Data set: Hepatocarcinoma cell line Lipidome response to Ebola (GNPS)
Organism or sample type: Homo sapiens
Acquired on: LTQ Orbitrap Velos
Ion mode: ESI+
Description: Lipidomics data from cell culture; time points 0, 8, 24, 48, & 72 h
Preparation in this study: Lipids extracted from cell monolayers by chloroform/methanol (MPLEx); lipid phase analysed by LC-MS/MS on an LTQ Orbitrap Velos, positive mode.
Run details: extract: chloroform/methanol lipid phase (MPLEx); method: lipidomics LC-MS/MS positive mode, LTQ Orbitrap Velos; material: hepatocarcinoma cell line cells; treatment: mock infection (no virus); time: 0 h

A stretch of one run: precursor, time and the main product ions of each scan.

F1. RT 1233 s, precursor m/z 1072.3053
strong (>30%): 355.1200 356.1086 429.1473 503.1748 1038.2499
medium (5-30%): 267.1002 281.1478 282.1906 341.0995 371.1848 372.2743 430.1251 445.2594 446.2622 504.2477 520.3272 577.0611 1037.0356

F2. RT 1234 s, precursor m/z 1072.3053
strong (>30%): 281.0918 355.0883 429.0583 503.0770 1037.3533
medium (5-30%): 267.0045 298.9681 325.0355 341.0366 359.0447 371.1628 445.1150 519.1510 577.2348 1035.5333 1036.6057
weak (<5%): 285.0070 799.1504

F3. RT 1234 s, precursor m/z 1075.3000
strong (>30%): 355.1037 356.0983 430.2508 431.1466 1039.7054 1040.4199
medium (5-30%): 267.0728 281.9937 341.0461 357.1070 358.1464 429.1443 432.1946 445.2985 503.2156 504.0827 505.2410 506.3481

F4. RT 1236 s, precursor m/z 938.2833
strong (>30%): 237.0793 281.0512 285.0103 341.0182 355.0703 359.0284
medium (5-30%): 149.0445 221.0840 223.0630 225.0444 267.0003 299.0616 429.0879
weak (<5%): 268.9767 330.1178 371.1010 668.6701 691.4456

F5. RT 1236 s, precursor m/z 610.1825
strong (>30%): 355.0703
medium (5-30%): 149.0450 221.0845 239.0952 266.9992 281.0514 285.0099 299.0620 400.9850 415.0371 418.9956
weak (<5%): 147.0658 167.0555 225.0432 326.9662 344.9769 489.0561

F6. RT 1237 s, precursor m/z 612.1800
strong (>30%): 221.0843 355.0701 356.0706 357.0676
medium (5-30%): 149.0448 222.0847 223.0806 239.0948 281.0511 282.0517 283.0483 285.0096 286.0098 287.0066 299.0619 301.0589 402.9822 417.0356

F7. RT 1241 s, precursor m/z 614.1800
strong (>30%): 356.0706 357.0678 358.0682 359.0652
medium (5-30%): 149.0448 151.0417 221.0845 222.0849 223.0808 241.0913 283.0484 285.0093 286.0092 287.0068 301.0585 355.0702 402.9817 404.9806

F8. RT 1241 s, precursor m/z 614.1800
strong (>30%): 356.1281 357.0953 358.0816 359.0954
medium (5-30%): 283.0480 355.0927 373.0865 581.1820 597.2476
weak (<5%): 221.1268 222.0904 223.0883 281.0856 282.1179 284.1089 374.1561 375.0919 580.1517

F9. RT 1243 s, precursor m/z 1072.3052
strong (>30%): 355.1141 356.0868 429.2222 503.1724 1038.1736
medium (5-30%): 267.0510 281.1012 285.0749 299.0213 341.1661 371.2358 430.1499 445.2315 446.2648 504.1743 520.2998 816.1630 1021.4908

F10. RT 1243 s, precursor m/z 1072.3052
strong (>30%): 355.0623 429.1775 503.2332 1037.4640
medium (5-30%): 267.0851 269.0268 281.0743 285.1559 325.0334 341.1130 359.0266 371.1517 445.1625 577.2662 741.4145 1035.7538 1036.7411
weak (<5%): 519.1772

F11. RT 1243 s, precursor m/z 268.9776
strong (>30%): 268.9793
weak (<5%): 219.0680 241.0324 252.9652

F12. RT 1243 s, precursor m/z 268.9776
strong (>30%): 233.2013 251.2296
medium (5-30%): 109.1135 127.1377 137.1247 151.1683 169.2191 177.1859 187.0196 193.1716 223.2589 227.2220 237.0372 238.9221 241.1796
weak (<5%): 167.1067 213.2094 225.0895

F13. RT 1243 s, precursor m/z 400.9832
strong (>30%): 293.3401 321.1942 322.2452 386.0790
medium (5-30%): 294.2317 295.1626 300.3132 301.3149 311.2244 323.2084 355.2254 383.2345 384.2470
weak (<5%): 243.2912 329.3512 339.3573 365.4242 373.3640

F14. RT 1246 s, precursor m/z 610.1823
strong (>30%): 355.0702
medium (5-30%): 149.0449 221.0844 239.0950 266.9990 281.0513 285.0097 299.0619 400.9847 415.0369 418.9952
weak (<5%): 147.0655 167.0554 225.0428 344.9769 489.0557

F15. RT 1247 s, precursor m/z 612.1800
strong (>30%): 221.0845 355.0702 356.0709 357.0675
medium (5-30%): 149.0448 222.0844 223.0806 239.0954 266.9988 281.0510 283.0482 285.0097 286.0100 287.0066 299.0625 301.0589 402.9824 417.0352

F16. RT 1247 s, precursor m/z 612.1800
strong (>30%): 355.1188 356.0877 357.0656
medium (5-30%): 373.1219 579.1892
weak (<5%): 221.1596 223.1426 281.0940 283.0832 357.8103 372.1479 595.1452

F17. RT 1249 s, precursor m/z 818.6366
strong (>30%): 184.0734
medium (5-30%): 95.0855 124.9995 504.3455 505.3469 506.3601 507.3560 526.3286 527.3315 677.5457
weak (<5%): 104.1074 120.0882 244.7990 308.7884 601.2236 603.5297 649.7785 663.1256

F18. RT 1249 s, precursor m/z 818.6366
strong (>30%): 677.6188
medium (5-30%): 504.3733 506.3633 633.6075 675.8683 677.0155 760.7055
weak (<5%): 184.0728 505.4395 507.4394 526.4230 665.8459 759.5869 775.4683

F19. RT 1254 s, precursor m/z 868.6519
strong (>30%): 810.7449
medium (5-30%): 504.4892 683.7344 783.6525 808.7599
weak (<5%): 506.4579 586.4688 603.7574 781.4496 809.7971 832.8801

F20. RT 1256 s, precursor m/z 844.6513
strong (>30%): 659.7755 786.7019
medium (5-30%): 504.5295 702.9012 703.7817 781.6418 784.7803 785.6701 826.5115
weak (<5%): 477.9335 517.9404 532.4244 562.4493 683.0659 701.9991 808.6216 810.6479 827.6343

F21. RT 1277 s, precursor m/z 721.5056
strong (>30%): 184.1055 185.1858 403.2643 505.3367 517.4370 531.3550 566.5206 580.5531 591.3648 596.6108 597.7125 661.4985 663.5468 676.3839 703.5267
medium (5-30%): 577.4598 578.5135 686.5565

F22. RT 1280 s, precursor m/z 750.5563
strong (>30%): 184.0666 625.5688
medium (5-30%): 185.0830 626.5927 651.6687 663.4990
weak (<5%): 186.0998 652.6545 731.6360 733.7491

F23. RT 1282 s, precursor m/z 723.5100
strong (>30%): 599.6074 625.6065 663.4357 664.4721 705.5471 723.5169
medium (5-30%): 283.2968 441.4112 450.9098 593.3801 598.6351 607.6261 608.4461 665.4665 706.5817 715.0786
weak (<5%): 309.3497 649.4727

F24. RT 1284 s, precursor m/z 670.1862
strong (>30%): 149.0450 221.0846 225.0432 341.0180 355.0704 359.0288 429.0888
medium (5-30%): 147.0657 167.0556 207.0324 239.0951 266.9987 281.0515 285.0099 299.0620 400.9851 418.9953 475.0031

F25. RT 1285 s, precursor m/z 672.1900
strong (>30%): 149.0449 221.0845 225.0432 341.0177 342.0186 343.0160 355.0702 357.0679 359.0287 360.0296 361.0264 431.0872
medium (5-30%): 223.0804 239.0949 281.0512 285.0100 356.0711 402.9829

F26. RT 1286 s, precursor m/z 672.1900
strong (>30%): 429.0699 430.0950 431.0901
medium (5-30%): 340.9927 343.0171 355.1572 356.2077 357.0940
weak (<5%): 221.1538 342.0282 359.0171 361.0172 653.4087 654.4780

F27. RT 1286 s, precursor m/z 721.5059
strong (>30%): 184.0737
medium (5-30%): 102.0687 172.8165 185.0783 186.0777 234.1540 246.0525 313.3214 315.3754 495.2394
weak (<5%): 94.9565

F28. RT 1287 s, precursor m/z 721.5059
strong (>30%): 184.1423 580.6585 661.7243 703.4669
medium (5-30%): 185.0267 186.1776 283.2505 297.3159 385.2957 464.3821 479.4674 537.4733 559.6427 574.5739 578.5801 579.7343 591.5341 685.4775

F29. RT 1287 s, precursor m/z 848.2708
strong (>30%): 281.0513 285.0099 341.0178 355.0703 359.0285
medium (5-30%): 146.9817 149.0449 184.0734 223.0634 225.0435 266.9991 299.0623 429.0891 664.5305
weak (<5%): 147.0650 221.0845 371.1024 415.0415

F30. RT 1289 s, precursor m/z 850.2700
strong (>30%): 184.0734 355.0708 357.0668
medium (5-30%): 149.0443 225.0422 266.9955 281.0510 283.0475 285.0088 287.0081 299.0616 341.0171 342.0186 343.0101 356.0705 359.0276 361.0272 650.4204

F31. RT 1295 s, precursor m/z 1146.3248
strong (>30%): 355.0625 429.0778 430.1578 1111.8676 1112.4772
medium (5-30%): 281.1136 282.0607 341.1979 356.1047 358.9936 371.2358 503.4597 504.1503 812.6781 814.4931 1073.0967 1095.9421 1129.1819

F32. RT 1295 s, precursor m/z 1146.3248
strong (>30%): 355.0306 429.0719 1111.1584
medium (5-30%): 267.0634 281.0574 299.0212 325.0535 341.0782 359.0946 371.1305 445.0991 503.0126 577.0503 796.6838 1086.5532 1109.8723
weak (<5%): 355.8058 1128.2465

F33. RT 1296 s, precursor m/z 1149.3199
strong (>30%): 1114.2570
medium (5-30%): 281.1277 355.2065 356.2101 357.1387 358.2372 429.2691 430.1758 431.2156 432.2232 504.2662 506.1542 803.8123 1113.0138
weak (<5%): 268.9558 282.1789 505.0526 1097.7778

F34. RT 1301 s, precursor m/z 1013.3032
strong (>30%): 355.0473 429.1257 430.1994 431.1171 505.2075 965.3341 979.2580
medium (5-30%): 281.0991 282.1218 299.0682 341.0832 356.2252 371.1604 373.1353 447.1469 503.0885 504.1741 964.0331

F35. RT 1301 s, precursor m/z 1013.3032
strong (>30%): 281.0803 355.0600 356.1694 429.0922 430.0800 503.0620 504.1089 963.8370 964.4527 978.2723
medium (5-30%): 282.1136 340.9849 342.0394 371.1816 445.2729 446.2151 519.3033 962.6265

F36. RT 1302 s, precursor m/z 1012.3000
strong (>30%): 281.0492 355.1024 429.0863 503.1280 963.1683
medium (5-30%): 267.0854 299.0880 341.1066 359.0630 371.1832 445.1385 519.1408 651.2175 961.6356 977.2670
weak (<5%): 285.0350 325.0110 947.1991

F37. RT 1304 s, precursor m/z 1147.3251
strong (>30%): 355.0614 356.2039 1112.3461
medium (5-30%): 325.1011 342.0233 429.1444 430.2321 780.6334 787.5644 834.7347 852.0598 862.4656 863.5569 866.8008 877.4704 890.3713 1111.1206
weak (<5%): 268.0464

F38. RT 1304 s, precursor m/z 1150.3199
strong (>30%): 269.1480 298.9895 355.0306 357.0837 432.7665 445.2014 716.6853 776.7827 888.4484 907.9042 988.9960 1065.0328 1115.2791 1139.6938
medium (5-30%): 343.3325 552.3743 864.3801 986.2725

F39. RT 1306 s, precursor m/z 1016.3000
strong (>30%): 283.1187 355.1282 357.1536 429.1058 430.1443 431.1237 432.1636 504.1011 505.0999 506.2697 507.2229 966.4987 967.4297 981.3986
medium (5-30%): 281.2020 356.2291 433.0990 503.1603

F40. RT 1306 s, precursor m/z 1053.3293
strong (>30%): 891.3794 965.2478 994.9850 995.6317 1035.6742
medium (5-30%): 623.4678 631.7164 767.7451 823.0588 834.8018 853.7924 863.5267 864.7863 923.6301 931.0664 968.7844 990.9264 1034.6866

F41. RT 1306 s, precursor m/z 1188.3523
strong (>30%): 576.5164 611.1029 613.3750 808.7778 1170.0164
medium (5-30%): 310.1935 349.1790 586.3666 614.3087 933.5862 934.6992 998.6121 1052.8466 1100.0485 1102.9100 1128.0143 1153.7571 1170.9921

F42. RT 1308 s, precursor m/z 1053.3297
strong (>30%): 967.2017 973.6003 997.0077 1037.2261
medium (5-30%): 769.1093 788.8588 794.6426 817.2485 842.7638 861.8915 871.5230 883.7028 891.1423 893.1404 926.3918 965.2460 994.8449 1037.9709

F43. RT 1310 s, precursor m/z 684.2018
strong (>30%): 149.0449 221.0845 225.0431 341.0179 355.0704 359.0287 429.0887
medium (5-30%): 167.0555 207.0324 223.0638 239.0952 266.9990 281.0513 285.0098 299.0620 400.9849 418.9953 475.0032

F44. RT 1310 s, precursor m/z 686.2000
strong (>30%): 149.0448 221.0844 225.0431 341.0176 342.0181 343.0157 355.0702 356.0706 357.0677 359.0286 360.0290 361.0261 429.0882 431.0872
medium (5-30%): 239.0950 281.0512 285.0098 430.0900

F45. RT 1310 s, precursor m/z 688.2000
strong (>30%): 149.0449 221.0845 223.0811 225.0434 341.0176 342.0178 343.0154 344.0160 356.0703 357.0680 358.0684 359.0317 360.0289 361.0263 362.0269 431.0872
medium (5-30%): 355.0701 363.0247

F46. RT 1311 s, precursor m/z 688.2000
strong (>30%): 430.2185 431.1682 432.1661 433.1256
medium (5-30%): 342.1132 343.0761 344.0612 355.1386 356.1413 357.1454 358.1440 359.1259 429.1512
weak (<5%): 221.1187 341.1008 345.0451 361.0814 447.1717

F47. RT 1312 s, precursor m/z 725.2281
strong (>30%): 579.4800 600.4592 601.5655 621.1508 626.6413 627.6824 665.4781 666.7838 681.5710 682.5542 689.4601 706.8049 707.6560 708.7524
medium (5-30%): 421.3174 595.4396 624.3657 651.5984

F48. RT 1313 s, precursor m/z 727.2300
strong (>30%): 597.4213 653.4734 727.2245
medium (5-30%): 353.3436 364.3608 365.2884 393.4335 427.4279 525.5930 537.4926 542.2434 569.0265 580.4994 590.8197 667.2857 708.7018 709.6273 710.5550

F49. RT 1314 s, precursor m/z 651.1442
strong (>30%): 221.0957 355.0530 407.1641 423.3942 429.0888 489.0079 577.4908 595.4417 632.6844 633.5931
medium (5-30%): 239.1288 349.1322 415.0583 537.5242 591.3387 593.4044 594.4098 605.5658

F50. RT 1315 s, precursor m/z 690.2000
strong (>30%): 149.0449 151.0416 221.0842 223.0808 225.0440 227.0393 287.0067 343.0157 344.0154 345.0130 357.0685 358.0677 359.0646 361.0270 362.0268 363.0238 364.0238 433.0850

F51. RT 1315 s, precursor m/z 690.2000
strong (>30%): 431.1500 432.1562 433.1492 434.1521 435.1384
medium (5-30%): 343.0595 344.1916 345.1373 357.1436 358.1052 359.1180 360.1978 361.0861 430.2115
weak (<5%): 342.1111 346.0958 356.1641 449.2474

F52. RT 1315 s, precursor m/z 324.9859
strong (>30%): 265.1274 307.2932
medium (5-30%): 109.1194 151.1954 179.1619 181.1111 211.1439 213.2018 221.2224 223.1256 233.1917 253.2660 266.2095 267.1630 283.1949 289.3142 297.2083 306.2140

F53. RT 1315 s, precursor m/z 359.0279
strong (>30%): 212.9074 269.0680 271.1624 289.1752 299.2552 323.1938 341.1398
medium (5-30%): 165.1675 219.1500 227.2586 256.1287 261.2091 270.0146 282.1738 297.1772 301.0865 342.2768 345.1582

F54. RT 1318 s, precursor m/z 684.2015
strong (>30%): 149.0449 221.0845 225.0431 341.0179 355.0703 359.0287 429.0885
medium (5-30%): 167.0556 207.0326 223.0637 239.0951 266.9988 281.0512 285.0097 299.0618 400.9853 418.9954 475.0036

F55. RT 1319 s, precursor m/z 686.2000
strong (>30%): 149.0449 221.0846 225.0431 341.0175 342.0181 343.0157 355.0702 356.0710 357.0671 359.0286 360.0288 361.0263 431.0868
medium (5-30%): 223.0800 239.0949 281.0511 285.0102 429.0886

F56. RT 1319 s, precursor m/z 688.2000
strong (>30%): 149.0446 221.0843 223.0803 225.0429 341.0173 342.0179 343.0151 345.0146 357.0679 359.0339 360.0272 361.0258 362.0263 363.0241 431.0861
medium (5-30%): 344.0171 358.0671 433.0846

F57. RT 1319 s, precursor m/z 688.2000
strong (>30%): 431.1137 432.0998 433.0659
medium (5-30%): 343.0385 344.1113 345.0854 355.1789 357.1027 358.1316 359.0572 361.0549 429.0812 430.1492
weak (<5%): 283.0497 341.1604 342.0223 356.0969 447.0824

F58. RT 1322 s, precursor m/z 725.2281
strong (>30%): 601.6786 626.6190 681.6116 707.6597
medium (5-30%): 521.3511 523.3182 537.5502 562.7079 579.5068 591.3073 595.4241 600.5116 627.5987 664.8138 665.6401 666.6336 706.7302 708.7126

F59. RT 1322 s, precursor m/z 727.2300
strong (>30%): 580.6654 597.2895 602.6442 667.7635 683.6625 709.5607
medium (5-30%): 388.3594 425.2400 453.4475 454.5042 483.0158 601.7323 603.6447 612.6149 669.3428 684.7193 691.7736 710.7480

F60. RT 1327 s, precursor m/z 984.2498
strong (>30%): 223.0639 281.0500 285.0095 299.0637 341.0167 355.0711 356.0698 357.0659 359.0312
medium (5-30%): 149.0444 245.1338 287.0051 293.7199 355.7624 360.0344 367.8073 541.8198 672.9487
